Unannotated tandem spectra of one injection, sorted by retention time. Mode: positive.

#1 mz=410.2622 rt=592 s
#Mass	Int.
407.3494	52
407.1946	90
394.3549	77
392.3920	52
391.3853	53
373.3740	52
365.3339	70
352.2980	51
349.2713	100
346.0799	64
343.9432	78
296.2452	68
274.1837	51
253.1951	86
233.1223	68
211.1504	70
199.1544	49
177.9859	52
172.1193	52
144.1036	64
123.1187	74
109.1035	57

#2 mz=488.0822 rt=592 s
#Mass	Int.
486.3154	54
485.8669	36
485.7923	36
485.4590	34
485.2804	100
477.8242	38
469.4178	37
462.7619	42
457.2895	37
456.7066	31
435.2937	31
395.7145	36
353.0680	33
351.7081	45
329.6918	33
306.9489	33
291.1021	41
252.0712	32
238.2523	37
195.0591	31
153.0690	33
107.0784	36

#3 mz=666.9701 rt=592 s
#Mass	Int.
665.4369	31
594.2771	37
593.2679	76
576.2606	46
575.2586	38
567.2892	25
566.2883	100
552.2725	26
549.2808	62
524.3264	23
522.2986	45
521.2860	30
503.2404	76
468.2194	24
466.2281	28
465.2240	67
455.2447	25
422.2382	47
378.3200	25
339.1654	24
311.2917	25
226.9671	31

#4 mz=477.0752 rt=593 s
#Mass	Int.
475.4777	62
475.3711	65
475.2987	58
475.0944	66
474.4630	63
462.3936	50
456.3280	69
441.7742	66
411.3616	50
397.3789	48
375.3451	48
365.1945	84
358.3114	48
321.2292	48
269.0700	52
256.3038	53
256.2751	53
183.0472	57
166.0534	55
154.0583	56
153.0546	100
142.9995	48

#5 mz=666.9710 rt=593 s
#Mass	Int.
665.4293	38
649.3011	93
594.2905	35
593.2790	60
575.2621	48
568.3009	39
567.2869	31
566.2845	96
565.2734	30
553.2657	37
551.2590	32
550.2871	42
549.2864	100
522.2943	32
521.2881	33
503.2400	87
492.2069	49
465.2285	62
450.2756	38
449.2768	37
311.3007	35
226.9515	34

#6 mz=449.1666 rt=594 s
#Mass	Int.
447.3914	82
446.7792	47
430.3794	47
411.3606	48
405.3296	46
393.3506	66
392.1242	50
382.7422	51
382.2995	52
381.3194	52
368.3493	48
348.6878	59
313.0391	51
271.2030	46
257.1489	67
243.9451	100
242.9241	59
229.2371	48
228.2348	62
226.9564	73
185.1377	46
167.0862	57

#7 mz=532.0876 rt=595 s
#Mass	Int.
530.4102	64
530.3215	80
529.3105	72
513.0182	85
472.3281	69
471.7923	67
467.3836	76
453.7812	73
419.5033	96
407.3796	61
374.3167	73
336.8239	79
308.1124	76
290.2472	69
283.2409	65
281.1000	100
255.1615	79
214.1153	63
200.9485	68
193.0736	61
156.9593	67
148.1187	61

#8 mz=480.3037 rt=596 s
#Mass	Int.
478.4991	19
478.3951	31
478.3233	54
478.2814	20
477.3221	87
462.3983	32
462.3384	19
459.3531	40
456.3554	20
445.3097	27
444.8038	20
442.3392	30
441.3334	100
437.3447	41
410.2891	19
372.1750	19
364.7485	24
268.9560	19
226.2427	21
218.1207	19
188.0984	22
151.0248	23

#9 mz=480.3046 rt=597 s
#Mass	Int.
478.3206	70
477.3199	100
476.2559	7
444.7964	8
442.2991	11
441.3364	8
441.2903	7
437.3441	10
413.2650	6
409.2702	8
347.8934	7
341.0415	7
340.2114	8
296.1943	7
258.0857	7
256.2948	7
239.2367	8
236.1255	8
229.1620	7
197.0826	9
153.0623	8
149.0237	8

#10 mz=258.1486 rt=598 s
#Mass	Int.
256.3001	96
256.2661	65
256.2152	91
256.1324	70
233.9622	65
213.8652	85
188.0495	100
187.0601	76
176.9601	72
139.0553	93
137.0909	82

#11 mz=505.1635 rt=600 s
#Mass	Int.
503.4389	54
503.3103	100
503.2807	60
499.8562	34
490.5381	34
462.4248	34
437.2444	61
398.1699	35
388.8567	33
377.2765	40
373.2054	31
362.9459	40
362.3168	31
357.1379	37
309.9872	33
304.9862	31
293.9143	32
270.3121	32
252.8845	37
209.1734	43
165.0143	40
150.0215	40

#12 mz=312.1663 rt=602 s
#Mass	Int.
310.2143	85
291.0037	75
275.2458	85
274.0585	77
267.1735	69
243.0686	75
242.2595	92
223.2055	67
184.8804	71
177.1584	83
174.9350	100
107.0845	73

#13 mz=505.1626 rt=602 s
#Mass	Int.
503.3494	74
503.2843	100
502.3727	50
466.3867	64
457.2706	56
450.5139	51
437.2324	49
423.1224	49
393.2795	53
335.2513	51
270.3121	83
256.2870	60
252.8744	54
216.9259	65
210.1152	64
195.1453	59
184.8886	53
171.0635	53
166.0843	76
147.0403	51
133.9836	53
110.0603	47

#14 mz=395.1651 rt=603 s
#Mass	Int.
393.2997	22
393.2605	13
393.2082	100
392.2892	19
297.2615	15
287.2740	13
275.2726	17
256.2201	15
241.1943	14
213.1660	16
201.1633	13
171.1212	15
161.1345	15
159.1189	33
157.1012	13
147.1175	32
145.1025	51
133.1014	41
131.0852	17
123.1146	14
107.0920	12
105.0722	17

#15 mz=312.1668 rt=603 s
#Mass	Int.
310.3124	91
279.6954	81
249.0475	100
229.0899	70
205.0690	96
191.8623	76
183.0641	69
179.1405	65
158.9706	72
139.9886	76
103.0923	98
97.0681	87
93.0709	96

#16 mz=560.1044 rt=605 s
#Mass	Int.
558.3707	48
557.4889	30
557.4323	31
553.2817	26
541.0059	27
529.3158	26
481.7885	32
448.2724	34
424.8818	30
412.2678	28
388.2443	57
336.1421	30
264.2804	27
264.1154	33
254.1427	26
236.1286	54
218.1183	32
209.1218	27
190.1231	44
173.0808	100
149.9583	28
127.0835	34

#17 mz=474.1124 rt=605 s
#Mass	Int.
474.1089	26
472.4843	27
471.3272	23
471.1026	57
441.7675	28
435.4072	25
429.2909	23
418.2619	49
417.2562	98
414.2624	23
402.2073	23
362.2301	28
361.1915	67
316.9465	32
305.1306	100
270.9841	30
268.9632	25
260.1136	23
249.0725	57
172.1143	22
171.0648	38
149.0215	23

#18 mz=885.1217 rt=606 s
#Mass	Int.
883.6047	2
514.3069	2
499.3282	2
498.3066	2
497.3088	10
496.8233	2
496.3053	34
496.0820	2
495.2991	100
494.5615	5
461.2652	2
454.3682	2
452.4018	2
451.3724	3
430.9149	2
415.2696	4
414.2686	13
413.2652	41
369.1330	2
302.1460	2
301.1446	5
226.9502	4

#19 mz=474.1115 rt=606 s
#Mass	Int.
472.3378	41
472.1072	25
471.1129	24
419.3079	18
417.2540	100
365.2240	21
362.2326	18
362.1957	31
361.1915	67
305.1771	20
305.1315	70
275.2000	19
250.1068	23
249.0666	90
242.1142	26
232.0876	18
221.1174	17
172.1142	34
153.0554	19
137.0605	21
136.0535	19
107.0517	17

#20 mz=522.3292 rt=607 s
#Mass	Int.
520.5753	100
519.3229	42
489.2822	38
485.2931	46
474.3134	48
452.3786	59
451.3767	76
425.3365	44
388.8647	42
385.8872	56
362.1967	46
361.2097	43
322.8871	40
318.8657	37
305.1458	41
270.3174	39
226.9649	54
184.8861	56
171.0689	41
157.0242	40
142.0138	43
130.1593	45

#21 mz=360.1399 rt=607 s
#Mass	Int.
358.2165	30
357.1451	30
341.3022	27
340.7805	33
338.7261	32
303.2298	33
293.7366	36
290.8377	39
255.1553	37
226.9537	100
192.9802	30
174.1333	34
168.9773	35
158.9672	75

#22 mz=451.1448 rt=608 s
#Mass	Int.
449.1949	9
448.1478	5
436.3911	5
435.3648	5
419.2550	6
414.2820	13
413.2659	100
399.2822	6
391.2816	6
389.3313	5
386.2352	6
381.3071	5
341.6775	8
279.2859	6
225.2173	6
210.1118	11
171.0013	6
145.0994	5
141.1281	12
135.1265	7
121.1044	7
113.1342	7

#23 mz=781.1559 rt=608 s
#Mass	Int.
779.5658	5
779.5024	4
778.5756	8
778.4973	6
777.5660	7
735.6785	4
698.4348	4
442.2939	4
415.2750	6
414.2667	32
413.2651	83
413.0757	4
393.2844	8
392.2852	22
391.2798	100
366.1070	3
301.1401	13
280.1746	4
279.1552	8
215.1301	4
189.0169	6
175.1432	4

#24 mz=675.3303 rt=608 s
#Mass	Int.
673.4905	8
673.3991	9
671.8524	8
626.7798	8
609.8306	9
569.2026	8
436.2706	8
397.2130	8
341.3538	10
339.3440	35
338.3423	100
322.3115	8
305.1824	7
285.0594	8
254.2469	8
233.1774	9
226.9563	12
200.9543	15
158.9645	8
149.1277	8
133.0409	9
129.9917	8

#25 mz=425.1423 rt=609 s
#Mass	Int.
423.3660	89
423.2320	44
423.1815	39
422.2387	41
404.2283	40
402.8410	53
385.3201	39
367.3491	39
360.3234	100
357.2726	46
357.1469	48
355.2066	73
353.2588	46
309.2721	46
258.0403	41
240.1515	39
229.2762	49
226.0451	43
218.9149	39
191.1789	44
152.1544	46

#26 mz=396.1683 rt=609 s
#Mass	Int.
394.2834	27
394.2132	34
393.2877	100
393.2131	64
315.3060	25
275.2740	24
241.1938	32
199.1507	47
185.1349	31
179.1721	22
173.1287	25
171.1182	33
161.1332	27
159.1385	24
159.1168	47
145.1020	55
133.1033	32
131.0855	25
125.1298	23
121.1010	36
107.0846	30
89.0391	23

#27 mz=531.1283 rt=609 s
#Mass	Int.
529.4869	36
529.3995	40
529.3174	100
528.2897	37
516.2100	38
514.4620	34
501.2132	38
495.3225	35
489.2729	38
459.2623	37
425.3525	41
405.2493	34
394.2788	38
392.2787	36
391.2783	35
308.1077	34
276.0654	34
184.9021	38
177.0605	36
165.0548	42
145.0297	46
133.0913	36

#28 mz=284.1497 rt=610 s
#Mass	Int.
282.2744	38
282.1666	54
266.2835	100
265.2512	54
259.2277	80
228.8939	87
217.8855	61
216.9201	63
210.2220	59
147.0162	65
145.0129	58
143.0020	58
126.1269	63
119.0933	54
115.9456	70
111.1194	65
97.1013	68

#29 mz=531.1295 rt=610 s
#Mass	Int.
529.3944	100
529.3076	44
529.2619	74
467.2682	30
424.0728	36
391.3795	28
391.2836	50
376.2095	30
325.2010	29
325.1472	32
307.2978	29
281.2847	37
259.0771	29
247.2098	29
204.0325	28
191.1018	28
164.9142	31
158.9628	29
142.0563	35
132.9949	31
127.0355	29
91.0485	31

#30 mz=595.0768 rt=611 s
#Mass	Int.
593.2817	69
593.2051	41
591.3646	40
562.3615	39
529.2965	35
525.2872	93
512.3691	45
493.4638	43
491.2955	35
442.9131	38
394.3143	38
389.8534	34
388.8602	42
384.3206	49
320.8564	100
276.3101	46
242.2874	46
226.9560	71
207.0942	34
197.9774	42
196.1447	36
184.8900	37

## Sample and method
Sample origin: Cyanobacteria
MS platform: maXis
Preparation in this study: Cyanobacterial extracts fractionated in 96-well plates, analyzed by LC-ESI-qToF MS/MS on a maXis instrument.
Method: LC-ESI-qToF MS/MS, maXis
Study: Cyanobacteria
MassIVE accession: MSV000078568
